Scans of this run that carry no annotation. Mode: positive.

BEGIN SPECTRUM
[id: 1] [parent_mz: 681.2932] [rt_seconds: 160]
#Product m/z	I(rel) [%]
681.2992	100
664.4697	6
663.3146	6
603.3118	6
603.1634	13
603.0461	6
565.2129	6
545.0994	6
202.0655	6
184.0773	6
END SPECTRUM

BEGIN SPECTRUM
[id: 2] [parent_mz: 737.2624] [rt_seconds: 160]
#Product m/z	I(rel) [%]
737.2533	33
719.2445	36
681.2955	16
598.3723	16
563.2202	16
424.9902	12
313.2767	46
252.9843	100
234.9755	8
97.0310	46
END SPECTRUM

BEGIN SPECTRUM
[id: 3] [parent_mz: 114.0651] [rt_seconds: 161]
#Product m/z	I(rel) [%]
81.0629	13
79.0524	6
72.0505	6
69.0772	6
68.0521	6
67.0565	6
55.0605	13
44.0534	100
43.0343	19
41.0473	13
END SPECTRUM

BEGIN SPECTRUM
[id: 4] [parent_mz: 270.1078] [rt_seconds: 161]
#Product m/z	I(rel) [%]
252.2048	3
138.0700	12
137.0646	34
136.0629	100
119.0385	3
81.0730	3
70.0382	3
43.0196	3
END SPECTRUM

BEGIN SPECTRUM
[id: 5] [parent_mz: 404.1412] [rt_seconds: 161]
#Product m/z	I(rel) [%]
268.1029	17
136.0645	100
END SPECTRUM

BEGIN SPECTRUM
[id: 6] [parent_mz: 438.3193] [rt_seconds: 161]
#Product m/z	I(rel) [%]
268.1029	28
136.0645	100
133.0895	3
89.0638	3
END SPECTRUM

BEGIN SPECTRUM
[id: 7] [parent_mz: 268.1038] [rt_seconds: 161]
#Product m/z	I(rel) [%]
136.0648	100
END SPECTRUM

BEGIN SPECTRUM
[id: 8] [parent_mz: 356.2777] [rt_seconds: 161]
#Product m/z	I(rel) [%]
136.0648	100
85.0287	5
END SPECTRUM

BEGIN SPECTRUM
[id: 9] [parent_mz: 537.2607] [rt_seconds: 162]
#Product m/z	I(rel) [%]
537.2679	100
504.1065	12
493.2303	12
416.0236	20
394.2575	12
342.0212	12
282.0466	52
281.0539	39
184.0757	20
147.0694	16
END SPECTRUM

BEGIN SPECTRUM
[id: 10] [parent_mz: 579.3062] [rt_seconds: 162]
#Product m/z	I(rel) [%]
579.3124	6
572.3625	17
554.3521	4
184.0738	100
END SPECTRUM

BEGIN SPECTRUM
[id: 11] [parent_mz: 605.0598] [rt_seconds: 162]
#Product m/z	I(rel) [%]
598.3804	57
587.3357	10
587.1280	5
580.3851	5
546.1903	5
545.1727	5
539.3186	14
338.0436	5
185.0800	5
184.0738	100
END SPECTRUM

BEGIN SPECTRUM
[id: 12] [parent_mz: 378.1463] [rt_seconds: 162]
#Product m/z	I(rel) [%]
188.0705	100
159.1004	8
154.0453	37
146.0657	17
121.0711	8
119.0786	8
118.0671	13
117.0630	8
104.0571	8
61.0119	8
END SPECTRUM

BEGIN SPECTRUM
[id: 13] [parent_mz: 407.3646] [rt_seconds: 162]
#Product m/z	I(rel) [%]
407.3615	100
254.0745	10
188.0743	10
155.0865	5
147.0762	5
146.0589	10
138.0653	5
137.0715	5
136.0664	5
127.0767	5
END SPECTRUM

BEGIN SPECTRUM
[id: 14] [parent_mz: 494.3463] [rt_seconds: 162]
#Product m/z	I(rel) [%]
494.3451	100
407.3587	8
361.2157	2
339.2823	2
268.1057	27
236.1471	2
227.1793	2
184.0700	2
136.0632	13
58.0671	4
END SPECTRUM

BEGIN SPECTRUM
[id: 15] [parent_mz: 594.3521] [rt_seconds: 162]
#Product m/z	I(rel) [%]
572.3659	18
554.3554	3
535.2730	10
184.0757	100
146.9842	3
86.0998	4
END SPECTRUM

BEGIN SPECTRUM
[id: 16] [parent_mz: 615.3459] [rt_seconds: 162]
#Product m/z	I(rel) [%]
596.3575	41
537.2874	41
484.2862	31
478.2224	31
467.2539	31
399.1948	51
382.1804	41
285.1562	41
228.1334	31
184.0757	100
END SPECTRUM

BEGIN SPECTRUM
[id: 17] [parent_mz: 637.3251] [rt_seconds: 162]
#Product m/z	I(rel) [%]
637.3221	100
619.2565	3
615.3148	3
578.2306	3
561.2087	3
533.2300	3
507.2096	3
495.2422	3
399.1920	3
362.2634	3
END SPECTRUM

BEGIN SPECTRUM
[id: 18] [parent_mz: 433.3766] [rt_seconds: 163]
#Product m/z	I(rel) [%]
433.3719	100
344.1526	2
166.0863	3
121.1066	1
120.0804	1
110.0850	1
98.9843	2
95.0439	1
86.0971	4
85.0364	2
END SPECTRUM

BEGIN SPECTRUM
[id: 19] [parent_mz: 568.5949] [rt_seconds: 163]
#Product m/z	I(rel) [%]
184.0756	100
END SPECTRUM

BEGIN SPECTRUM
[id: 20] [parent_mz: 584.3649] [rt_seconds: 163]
#Product m/z	I(rel) [%]
570.3466	13
552.3418	2
184.0756	100
END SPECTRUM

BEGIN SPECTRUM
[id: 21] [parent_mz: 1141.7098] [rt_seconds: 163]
#Product m/z	I(rel) [%]
1139.1696	8
1138.0790	8
592.3179	8
584.3658	15
584.2435	23
572.3586	23
571.3640	15
570.3500	15
566.2296	8
184.0756	100
END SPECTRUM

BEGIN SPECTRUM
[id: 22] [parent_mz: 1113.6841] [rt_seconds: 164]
#Product m/z	I(rel) [%]
1087.6550	100
570.3399	14
544.3358	27
184.0737	16
END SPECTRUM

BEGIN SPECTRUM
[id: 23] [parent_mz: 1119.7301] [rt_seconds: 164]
#Product m/z	I(rel) [%]
1113.6595	100
570.3399	4
550.3785	3
544.3391	2
184.0756	4
END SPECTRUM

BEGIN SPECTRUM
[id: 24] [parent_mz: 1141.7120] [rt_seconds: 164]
#Product m/z	I(rel) [%]
1140.1753	7
1139.6819	100
572.3620	7
571.3438	3
570.3466	16
184.0794	4
END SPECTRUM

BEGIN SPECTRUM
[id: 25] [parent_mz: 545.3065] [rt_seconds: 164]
#Product m/z	I(rel) [%]
185.0780	15
184.0757	100
END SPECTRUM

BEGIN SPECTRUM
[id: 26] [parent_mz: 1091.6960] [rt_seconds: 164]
#Product m/z	I(rel) [%]
1087.6466	100
544.3395	6
END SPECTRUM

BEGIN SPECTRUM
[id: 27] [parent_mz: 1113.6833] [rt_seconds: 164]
#Product m/z	I(rel) [%]
1093.7076	77
570.3504	100
544.3297	92
184.0757	66
END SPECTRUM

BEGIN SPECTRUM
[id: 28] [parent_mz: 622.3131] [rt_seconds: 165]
#Product m/z	I(rel) [%]
568.3353	12
564.2922	4
550.3328	4
509.2560	4
264.0508	4
263.0516	3
262.0474	58
184.0738	100
104.1087	3
86.1011	3
END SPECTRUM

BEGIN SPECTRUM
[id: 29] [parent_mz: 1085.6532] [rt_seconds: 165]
#Product m/z	I(rel) [%]
1085.6409	100
544.3395	4
542.3087	4
262.0520	1
184.0757	3
END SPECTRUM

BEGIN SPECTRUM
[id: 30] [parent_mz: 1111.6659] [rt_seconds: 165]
#Product m/z	I(rel) [%]
1111.6543	100
1085.6409	43
570.3504	3
544.3362	2
542.3283	3
184.0719	2
END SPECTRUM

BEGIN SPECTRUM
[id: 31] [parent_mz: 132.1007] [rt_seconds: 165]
#Product m/z	I(rel) [%]
59.0770	27
58.0693	100
END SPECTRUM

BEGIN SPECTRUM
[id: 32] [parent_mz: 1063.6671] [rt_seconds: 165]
#Product m/z	I(rel) [%]
1063.6543	100
725.3683	1
564.2859	5
542.3156	4
522.3444	5
505.2211	6
381.2252	3
184.0720	6
146.9809	2
86.0986	1
END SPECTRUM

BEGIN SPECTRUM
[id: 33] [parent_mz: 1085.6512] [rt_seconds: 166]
#Product m/z	I(rel) [%]
1083.6191	100
544.3267	33
542.3156	42
184.0758	25
END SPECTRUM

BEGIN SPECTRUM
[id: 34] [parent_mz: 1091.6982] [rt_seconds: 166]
#Product m/z	I(rel) [%]
1085.6323	100
544.3267	2
522.3508	3
184.0739	3
END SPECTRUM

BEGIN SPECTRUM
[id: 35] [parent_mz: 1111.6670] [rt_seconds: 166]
#Product m/z	I(rel) [%]
1091.6830	100
570.3474	27
542.3123	24
184.0739	29
END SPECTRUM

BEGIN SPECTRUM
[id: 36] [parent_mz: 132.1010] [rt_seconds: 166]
#Product m/z	I(rel) [%]
132.1044	13
59.0770	32
58.0682	100
END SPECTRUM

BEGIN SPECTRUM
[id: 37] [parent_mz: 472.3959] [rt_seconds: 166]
#Product m/z	I(rel) [%]
472.3926	100
464.3335	16
455.3507	16
311.2165	4
177.0443	4
171.1152	4
145.0536	16
144.1040	4
85.0314	26
60.0825	8
END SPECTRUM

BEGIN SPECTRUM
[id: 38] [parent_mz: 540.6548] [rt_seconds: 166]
#Product m/z	I(rel) [%]
524.3118	12
506.3367	3
327.2057	5
283.1665	3
186.0793	19
185.0839	13
184.0720	100
177.1097	3
133.0914	5
END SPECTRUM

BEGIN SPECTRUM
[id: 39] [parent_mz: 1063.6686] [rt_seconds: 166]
#Product m/z	I(rel) [%]
1043.6799	51
542.3156	94
522.3540	100
184.0720	93
END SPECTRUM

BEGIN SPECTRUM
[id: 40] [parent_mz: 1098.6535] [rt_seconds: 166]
#Product m/z	I(rel) [%]
1083.6238	100
542.3188	4
END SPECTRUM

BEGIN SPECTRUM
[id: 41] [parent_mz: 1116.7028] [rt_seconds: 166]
#Product m/z	I(rel) [%]
1099.1431	21
1098.6213	100
1098.1370	11
580.2668	5
573.3785	11
571.3681	11
570.3676	5
545.3468	5
544.3202	5
184.0720	16
END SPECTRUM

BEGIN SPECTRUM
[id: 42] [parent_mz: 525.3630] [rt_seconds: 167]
#Product m/z	I(rel) [%]
507.3393	2
187.0831	11
186.0792	57
185.0761	44
184.0719	100
86.0972	3
END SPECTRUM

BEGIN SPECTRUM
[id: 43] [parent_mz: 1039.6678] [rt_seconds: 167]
#Product m/z	I(rel) [%]
1039.6654	100
1038.1617	3
1037.7904	3
1037.6411	60
544.3362	5
542.3120	5
510.3475	3
496.3310	5
186.0831	2
184.0700	6
END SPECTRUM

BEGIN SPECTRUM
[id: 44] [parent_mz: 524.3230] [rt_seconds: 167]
#Product m/z	I(rel) [%]
186.0792	14
185.0799	20
184.0757	100
86.0985	3
END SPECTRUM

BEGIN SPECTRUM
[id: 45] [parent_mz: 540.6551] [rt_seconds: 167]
#Product m/z	I(rel) [%]
524.3147	13
506.3459	5
327.1979	5
186.0811	12
185.0780	32
184.0776	100
177.1115	2
133.0865	2
125.0052	2
104.1073	2
END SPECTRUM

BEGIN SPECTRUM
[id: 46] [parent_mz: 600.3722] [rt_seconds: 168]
#Product m/z	I(rel) [%]
542.3150	48
534.2784	17
524.2984	5
393.3315	85
262.0542	58
240.0979	4
184.0757	100
168.0790	4
104.1058	9
86.0985	4
END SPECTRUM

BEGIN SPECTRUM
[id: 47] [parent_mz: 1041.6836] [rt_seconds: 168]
#Product m/z	I(rel) [%]
1038.4375	7
1037.6180	100
534.3563	4
522.3470	25
521.3198	4
520.3257	37
496.3370	7
478.2929	4
184.0776	18
112.9013	4
END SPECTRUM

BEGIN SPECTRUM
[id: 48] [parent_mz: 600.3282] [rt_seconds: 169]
#Product m/z	I(rel) [%]
572.3723	100
554.3585	11
542.3118	11
263.0652	3
262.0542	47
240.0979	3
185.0799	3
184.0757	87
104.1087	28
86.1024	5
END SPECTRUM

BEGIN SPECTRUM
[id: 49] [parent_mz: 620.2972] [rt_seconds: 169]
#Product m/z	I(rel) [%]
620.2882	9
600.3928	4
600.2550	4
542.3248	4
362.2926	4
362.0733	4
262.0542	100
184.0776	7
86.0985	4
END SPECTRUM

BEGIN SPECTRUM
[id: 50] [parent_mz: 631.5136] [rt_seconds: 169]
#Product m/z	I(rel) [%]
631.5135	5
620.2812	5
598.2014	5
492.4720	100
474.4621	24
262.0633	5
236.2355	5
184.0718	2
140.0438	5
104.1087	5
END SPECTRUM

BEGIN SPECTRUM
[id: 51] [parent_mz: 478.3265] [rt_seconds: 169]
#Product m/z	I(rel) [%]
478.3269	100
324.3217	29
306.3148	37
283.0505	15
226.0856	15
137.0484	22
112.0533	22
86.1011	15
85.0300	15
44.0526	29
END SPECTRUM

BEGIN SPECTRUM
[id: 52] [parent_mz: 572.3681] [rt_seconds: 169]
#Product m/z	I(rel) [%]
572.3658	76
554.3521	11
544.3362	17
526.3148	2
258.1065	2
184.0738	100
104.1087	61
86.0998	4
END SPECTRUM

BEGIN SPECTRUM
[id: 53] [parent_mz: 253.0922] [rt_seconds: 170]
#Product m/z	I(rel) [%]
137.0501	100
119.0403	2
117.0616	3
END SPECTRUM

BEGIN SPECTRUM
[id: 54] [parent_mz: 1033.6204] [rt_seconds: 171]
#Product m/z	I(rel) [%]
1033.6122	88
570.3440	100
552.3359	16
518.3151	6
516.2983	3
184.0720	45
104.1116	21
END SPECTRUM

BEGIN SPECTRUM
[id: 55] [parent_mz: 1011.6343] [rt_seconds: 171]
#Product m/z	I(rel) [%]
1003.5421	5
759.2339	5
546.3416	5
518.3438	5
504.2834	5
503.2836	5
502.2816	100
494.3171	7
361.2746	15
184.0853	2
END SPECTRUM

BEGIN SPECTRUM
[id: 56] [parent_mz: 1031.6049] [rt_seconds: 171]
#Product m/z	I(rel) [%]
1031.6028	100
1011.6202	24
530.3105	11
529.2916	4
516.2983	10
503.2930	3
502.2721	6
494.3296	3
388.2953	3
184.0739	6
END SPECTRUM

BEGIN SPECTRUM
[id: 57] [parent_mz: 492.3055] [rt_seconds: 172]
#Product m/z	I(rel) [%]
184.0740	100
86.0986	3
END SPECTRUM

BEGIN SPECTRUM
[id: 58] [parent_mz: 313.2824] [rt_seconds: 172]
#Product m/z	I(rel) [%]
313.2850	5
166.0721	28
149.0461	100
124.0519	66
123.0694	5
121.0542	5
107.0282	13
96.0592	5
94.0439	5
79.0327	5
END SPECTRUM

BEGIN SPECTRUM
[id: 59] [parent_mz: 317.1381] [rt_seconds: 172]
#Product m/z	I(rel) [%]
299.1270	100
284.1061	15
272.1199	6
271.0940	3
270.1023	21
269.0894	8
268.0898	7
258.1090	10
86.0347	8
85.0288	14
END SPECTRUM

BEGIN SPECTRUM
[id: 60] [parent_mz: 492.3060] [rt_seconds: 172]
#Product m/z	I(rel) [%]
184.0759	100
86.0999	3
END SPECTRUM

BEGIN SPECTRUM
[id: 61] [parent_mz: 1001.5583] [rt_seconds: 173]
#Product m/z	I(rel) [%]
502.2850	67
501.2777	9
500.2745	100
482.2570	3
361.2747	24
360.2632	3
359.2583	22
END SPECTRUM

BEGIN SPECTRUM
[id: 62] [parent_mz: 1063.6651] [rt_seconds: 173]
#Product m/z	I(rel) [%]
1001.5359	19
625.4515	19
564.2828	65
542.3158	54
522.3574	25
502.2913	89
501.2745	19
500.2840	100
361.2614	19
359.2583	42
END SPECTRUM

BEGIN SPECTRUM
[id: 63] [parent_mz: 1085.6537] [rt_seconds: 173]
#Product m/z	I(rel) [%]
1063.9939	6
1063.6364	100
1063.3751	6
564.3128	6
544.3433	6
542.3289	9
523.1639	3
522.3478	6
184.0759	6
104.1117	6
END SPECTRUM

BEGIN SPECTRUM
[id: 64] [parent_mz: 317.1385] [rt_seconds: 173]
#Product m/z	I(rel) [%]
299.1294	100
284.1037	7
272.1175	4
270.1068	18
269.0962	7
268.0829	5
258.1021	15
257.0940	3
86.0347	5
85.0314	18
END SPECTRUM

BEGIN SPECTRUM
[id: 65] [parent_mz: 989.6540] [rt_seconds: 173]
#Product m/z	I(rel) [%]
989.6437	100
536.3597	12
522.3572	6
518.3632	4
490.2888	5
468.2966	12
281.0517	2
258.1067	2
184.0720	11
104.1102	10
END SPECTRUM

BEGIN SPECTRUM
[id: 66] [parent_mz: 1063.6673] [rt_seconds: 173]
#Product m/z	I(rel) [%]
1060.3389	3
989.6349	100
645.4009	3
564.2993	5
542.3254	10
522.3508	13
490.2857	3
468.3210	4
184.0778	3
104.1102	5
END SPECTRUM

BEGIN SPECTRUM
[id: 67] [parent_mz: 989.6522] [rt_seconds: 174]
#Product m/z	I(rel) [%]
600.3210	57
571.3984	16
542.3254	22
522.3508	100
504.3593	11
490.2888	70
468.3027	57
262.0453	16
184.0759	22
104.1059	16
END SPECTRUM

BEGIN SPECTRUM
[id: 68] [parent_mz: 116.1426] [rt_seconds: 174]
#Product m/z	I(rel) [%]
88.1197	3
86.1038	8
81.0758	2
79.0627	2
74.9359	2
72.0854	100
59.0770	3
58.0704	8
44.0535	4
42.0392	2
END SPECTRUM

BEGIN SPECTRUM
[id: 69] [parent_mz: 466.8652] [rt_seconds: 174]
#Product m/z	I(rel) [%]
185.0744	12
184.0721	100
86.0999	4
END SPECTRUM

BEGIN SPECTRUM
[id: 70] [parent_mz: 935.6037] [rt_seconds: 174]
#Product m/z	I(rel) [%]
935.5952	100
546.3419	23
528.3452	3
468.2999	25
450.2973	2
262.0523	15
185.0821	2
184.0759	13
104.1117	5
86.0999	2
END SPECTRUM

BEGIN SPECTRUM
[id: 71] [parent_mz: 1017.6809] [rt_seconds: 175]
#Product m/z	I(rel) [%]
1017.6682	100
963.6293	82
522.3479	4
518.3218	4
496.3410	6
468.3090	3
104.1088	2
END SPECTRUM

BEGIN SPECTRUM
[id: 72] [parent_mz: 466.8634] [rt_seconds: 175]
#Product m/z	I(rel) [%]
185.0763	14
184.0721	100
86.0973	5
END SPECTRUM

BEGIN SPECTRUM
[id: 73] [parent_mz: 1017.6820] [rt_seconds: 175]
#Product m/z	I(rel) [%]
1017.6727	46
991.6434	100
522.3479	2
496.3410	12
END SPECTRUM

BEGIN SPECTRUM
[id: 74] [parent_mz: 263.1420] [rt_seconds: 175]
#Product m/z	I(rel) [%]
133.0363	10
111.0131	5
104.0600	10
101.0107	19
86.0999	100
83.0027	10
69.0750	15
61.0174	10
56.0546	10
44.0563	5
END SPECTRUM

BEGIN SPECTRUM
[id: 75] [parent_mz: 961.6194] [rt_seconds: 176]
#Product m/z	I(rel) [%]
961.6189	100
500.3561	24
496.3501	24
482.3279	16
359.2662	51
186.0736	16
184.0740	16
109.1054	8
105.0731	8
104.1117	8
END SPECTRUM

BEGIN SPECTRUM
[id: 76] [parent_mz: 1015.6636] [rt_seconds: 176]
#Product m/z	I(rel) [%]
1015.6559	100
1014.1025	6
1013.6282	49
520.3455	4
519.3234	4
518.3280	4
516.2921	2
497.3493	2
496.3376	5
104.1145	4
END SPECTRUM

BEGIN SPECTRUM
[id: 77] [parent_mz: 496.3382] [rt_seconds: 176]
#Product m/z	I(rel) [%]
496.3345	57
478.3242	17
313.2725	3
184.0797	94
104.1102	100
86.0986	6
END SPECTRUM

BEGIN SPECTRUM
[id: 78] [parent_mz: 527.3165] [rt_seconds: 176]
#Product m/z	I(rel) [%]
516.3016	100
510.3130	9
498.2899	20
312.1220	5
261.1680	6
233.1658	8
184.0740	88
120.0836	4
104.1088	45
86.0999	4
END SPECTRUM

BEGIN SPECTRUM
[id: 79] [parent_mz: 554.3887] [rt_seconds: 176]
#Product m/z	I(rel) [%]
536.2817	4
518.2928	4
496.3314	81
478.3088	7
242.0159	4
184.0740	30
177.0480	4
120.0867	3
104.1088	100
60.0847	4
END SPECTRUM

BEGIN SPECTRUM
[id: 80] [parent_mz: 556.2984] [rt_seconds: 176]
#Product m/z	I(rel) [%]
556.2996	27
538.2751	5
498.3339	8
497.3431	5
496.3439	15
244.0159	6
184.0740	100
105.1163	3
104.1102	49
86.0934	3
END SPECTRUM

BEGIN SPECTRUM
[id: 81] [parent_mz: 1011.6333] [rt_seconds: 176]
#Product m/z	I(rel) [%]
1011.6294	100
619.3932	5
556.2930	14
516.3016	10
498.3433	5
496.3470	5
415.3219	3
371.2330	3
244.0225	5
184.0759	8
END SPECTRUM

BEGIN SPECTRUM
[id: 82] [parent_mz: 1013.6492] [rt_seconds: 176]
#Product m/z	I(rel) [%]
1013.6417	100
1012.1032	1
1011.6071	17
1010.4766	1
599.4331	1
518.3184	6
516.2952	1
498.3527	1
496.3439	3
104.1102	1
END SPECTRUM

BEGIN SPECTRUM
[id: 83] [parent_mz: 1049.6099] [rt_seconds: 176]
#Product m/z	I(rel) [%]
1049.6038	57
1014.1428	5
1013.6372	100
1013.1227	2
1010.5257	2
757.3922	2
518.3152	5
510.3606	2
496.3470	2
104.1117	5
END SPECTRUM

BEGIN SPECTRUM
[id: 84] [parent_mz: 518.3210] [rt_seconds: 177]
#Product m/z	I(rel) [%]
518.3188	53
500.3062	9
184.0741	100
104.1103	76
86.0986	4
END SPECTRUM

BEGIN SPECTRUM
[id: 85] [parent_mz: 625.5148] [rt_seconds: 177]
#Product m/z	I(rel) [%]
625.5151	4
518.3124	100
500.3031	28
335.2595	3
184.0741	84
104.1103	56
86.0986	3
END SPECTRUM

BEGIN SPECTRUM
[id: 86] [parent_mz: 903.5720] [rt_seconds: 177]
#Product m/z	I(rel) [%]
755.4797	13
755.2402	13
754.9699	32
626.5101	100
625.5222	13
554.2570	6
496.3161	6
494.3208	6
335.2543	13
104.1089	13
END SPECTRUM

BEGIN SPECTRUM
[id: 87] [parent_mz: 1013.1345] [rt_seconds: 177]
#Product m/z	I(rel) [%]
1013.1236	65
1011.6168	100
716.9875	7
665.9942	7
608.9844	7
518.3316	30
516.3052	7
496.3474	7
184.0836	7
104.1132	7
END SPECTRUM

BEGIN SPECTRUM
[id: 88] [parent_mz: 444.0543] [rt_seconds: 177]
#Product m/z	I(rel) [%]
426.1774	67
398.1600	67
384.1394	67
338.0493	67
295.0725	100
179.0395	100
177.0444	100
86.1025	33
85.0327	67
59.0479	33
END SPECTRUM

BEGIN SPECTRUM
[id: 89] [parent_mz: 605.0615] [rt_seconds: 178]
#Product m/z	I(rel) [%]
516.3052	69
499.0403	3
498.2841	16
338.0518	3
333.2376	3
258.1205	3
184.0741	100
177.0407	3
104.1089	48
86.0999	5
END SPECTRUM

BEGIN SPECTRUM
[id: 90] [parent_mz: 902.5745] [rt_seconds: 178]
#Product m/z	I(rel) [%]
627.5306	4
625.5081	100
624.4893	4
623.5309	4
267.2118	4
END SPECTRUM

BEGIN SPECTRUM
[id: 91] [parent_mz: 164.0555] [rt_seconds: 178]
#Product m/z	I(rel) [%]
147.0354	18
121.0542	51
119.0372	100
96.0578	14
94.0425	11
92.0297	18
69.0493	11
68.0291	11
67.0325	7
43.0326	4
END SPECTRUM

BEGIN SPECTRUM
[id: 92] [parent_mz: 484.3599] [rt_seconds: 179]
#Product m/z	I(rel) [%]
484.3575	30
482.3216	46
466.3281	5
464.3153	16
186.0812	14
185.0762	13
184.0739	97
105.1105	17
104.1102	100
86.0999	5
END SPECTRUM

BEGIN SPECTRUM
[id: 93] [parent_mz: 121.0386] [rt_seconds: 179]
#Product m/z	I(rel) [%]
93.0517	3
53.0205	2
43.0584	100
41.0420	48
END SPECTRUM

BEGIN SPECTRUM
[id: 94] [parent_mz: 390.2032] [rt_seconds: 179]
#Product m/z	I(rel) [%]
390.2084	100
187.0833	40
144.1057	40
133.1028	60
93.0775	20
91.0577	20
85.0340	20
81.0719	20
60.0847	40
57.0342	20
END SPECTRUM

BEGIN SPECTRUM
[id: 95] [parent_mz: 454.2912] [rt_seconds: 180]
#Product m/z	I(rel) [%]
436.3264	69
337.2305	15
326.2863	4
226.1956	4
211.1550	9
210.1678	4
209.1647	4
184.0759	100
104.1131	4
86.0999	4
END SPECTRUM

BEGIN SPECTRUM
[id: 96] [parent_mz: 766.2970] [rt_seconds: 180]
#Product m/z	I(rel) [%]
766.2977	10
565.2244	100
560.3306	7
542.2960	10
480.3055	3
419.2575	3
414.1772	7
262.0636	3
184.0759	14
104.1117	3
END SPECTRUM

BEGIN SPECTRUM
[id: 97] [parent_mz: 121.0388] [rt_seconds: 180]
#Product m/z	I(rel) [%]
93.0490	6
66.0387	3
43.0584	100
41.0429	97
END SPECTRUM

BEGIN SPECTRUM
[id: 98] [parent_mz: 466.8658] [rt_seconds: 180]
#Product m/z	I(rel) [%]
449.2928	13
448.2836	13
382.2054	13
185.0801	13
184.0721	100
125.0022	13
105.1091	6
104.1102	57
86.1064	6
60.0847	6
END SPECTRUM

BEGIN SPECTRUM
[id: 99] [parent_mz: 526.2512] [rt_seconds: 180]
#Product m/z	I(rel) [%]
482.2631	8
468.2997	58
450.2823	8
359.2503	67
328.2539	11
216.0573	8
184.0759	11
168.0792	8
133.0915	8
104.1074	100
END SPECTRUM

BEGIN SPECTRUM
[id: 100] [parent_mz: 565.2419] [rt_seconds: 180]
#Product m/z	I(rel) [%]
565.2344	100
546.2826	66
537.2552	11
414.1743	86
386.1855	33
285.2394	7
262.0476	18
185.0839	7
184.0740	18
182.0813	7
END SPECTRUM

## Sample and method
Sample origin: Haliotis discus hannai
Acquired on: ABI Sciex 5600 TripleTOF
Study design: Juvenile Pacific abalone were acclimated at 10 °C or 30 °C for 62 days, then exposed to acute 31 °C heat stress. Hepatopancreas metabolomes were compared before and after heat exposure to study metabolic adaptation to heat.
This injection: acclimation: 30 °C for 62 days; material: hepatopancreas; method: positive ion mode, HILIC; treatment: 31 °C acute heat for 3 hours; heat exposure: group H exposure to 31°C for 3hours
Data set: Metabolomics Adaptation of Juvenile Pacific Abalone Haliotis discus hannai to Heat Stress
